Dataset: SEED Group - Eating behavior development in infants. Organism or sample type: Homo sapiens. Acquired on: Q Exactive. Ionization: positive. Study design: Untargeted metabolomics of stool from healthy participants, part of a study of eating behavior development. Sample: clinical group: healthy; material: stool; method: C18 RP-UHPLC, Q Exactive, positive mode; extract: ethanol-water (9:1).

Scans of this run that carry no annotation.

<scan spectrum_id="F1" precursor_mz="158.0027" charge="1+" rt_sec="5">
<mz>55.9348 78.9971 88.9684 97.0075 106.9918 125.0024 128.9505 135.9452 146.9612 153.9557</mz>
<intensity>9 11 2 42 50 100 10 4 5 3</intensity>
</scan>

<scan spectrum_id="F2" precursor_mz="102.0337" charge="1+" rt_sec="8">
<mz>56.9652 60.0448 60.9580 70.0128 78.9972 79.0180 84.9597 88.0231 97.0075</mz>
<intensity>100 2 2 11 3 61 21 20 15</intensity>
</scan>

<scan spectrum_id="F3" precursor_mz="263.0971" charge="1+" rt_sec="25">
<mz>85.0133 85.0284 86.0965 103.0240 121.0347 147.0501 165.0608 173.0658 191.0391 191.0763 192.0781 200.1279 217.0922 218.0941 228.1231 235.1026 246.1335</mz>
<intensity>2 3 4 12 4 24 9 8 5 29 3 7 100 10 5 7 5</intensity>
</scan>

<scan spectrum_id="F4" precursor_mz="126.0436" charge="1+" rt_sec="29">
<mz>56.9652 84.0444 84.9597 91.0227 100.9909 102.9701 104.0305 108.0442 109.0283 113.0358 117.0383 119.0014 120.9807 126.0437</mz>
<intensity>12 9 100 7 2 13 10 3 2 7 3 3 2 12</intensity>
</scan>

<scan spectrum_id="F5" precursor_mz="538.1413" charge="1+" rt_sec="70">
<mz>64.9958 70.0653 79.0279 80.0689 85.9959 100.0755 152.0325 167.8017 255.2316 258.9850 328.0049 415.3404 427.0742 455.0214 455.0690 456.0714 501.8612</mz>
<intensity>3 5 2 3 3 13 3 3 3 3 4 4 12 4 100 14 3</intensity>
</scan>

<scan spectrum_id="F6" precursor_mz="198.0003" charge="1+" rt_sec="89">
<mz>56.9651 84.9597 86.0964 125.0023 139.0728 156.9742 170.1174 174.9848 175.0259 175.9551 175.9836 179.9900 180.1020 184.9604 198.0007</mz>
<intensity>2 10 2 2 4 8 4 100 2 5 2 4 2 2 32</intensity>
</scan>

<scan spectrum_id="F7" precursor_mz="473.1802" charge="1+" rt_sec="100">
<mz>239.0788 239.1252 257.0893 258.0926 393.2094</mz>
<intensity>26 26 100 5 16</intensity>
</scan>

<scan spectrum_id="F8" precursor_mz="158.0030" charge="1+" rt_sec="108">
<mz>55.9349 56.9653 78.9972 84.0809 84.9598 90.9477 97.0076 102.0914 106.9919 111.9683 112.0756 112.1120 125.0025 125.9610 128.9507 135.9453 146.9613 153.9559</mz>
<intensity>15 4 8 4 5 4 43 6 40 4 4 5 100 4 15 7 12 5</intensity>
</scan>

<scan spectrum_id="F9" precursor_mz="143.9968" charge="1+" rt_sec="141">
<mz>56.9652 79.0180 84.9598 98.0964 99.0440 102.9702 120.0236 120.9808 121.9661 122.0192 143.9968</mz>
<intensity>4 3 100 2 6 24 3 11 3 4 2</intensity>
</scan>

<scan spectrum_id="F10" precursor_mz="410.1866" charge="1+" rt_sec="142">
<mz>119.0014 163.0278 189.0434 205.0913 207.0544 233.0699 234.0732 251.0799 259.0849 277.0953 278.0988 303.1104 321.1217 351.1896 352.1906 365.1485 366.1512 410.1869</mz>
<intensity>1 6 4 2 9 16 2 7 2 9 2 1 4 5 2 4 1 100</intensity>
</scan>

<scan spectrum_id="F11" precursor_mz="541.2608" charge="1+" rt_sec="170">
<mz>163.0279 189.0431 207.0542 233.0692 251.0802 271.1295 277.0961 321.1206 481.2592 482.2655 483.2674 485.3046 486.3064 541.2626</mz>
<intensity>1 1 1 2 1 1 1 1 1 4 2 1 1 100</intensity>
</scan>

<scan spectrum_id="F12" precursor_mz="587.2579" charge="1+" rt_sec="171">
<mz>145.0172 163.0279 181.0380 189.0433 207.0541 233.0696 251.0802 259.0850 271.1302 277.0955 303.1110 321.1217 347.1382 365.1478 453.2009 497.2270 541.2531 542.2562</mz>
<intensity>5 19 4 18 35 62 26 6 5 48 10 15 8 6 4 9 100 10</intensity>
</scan>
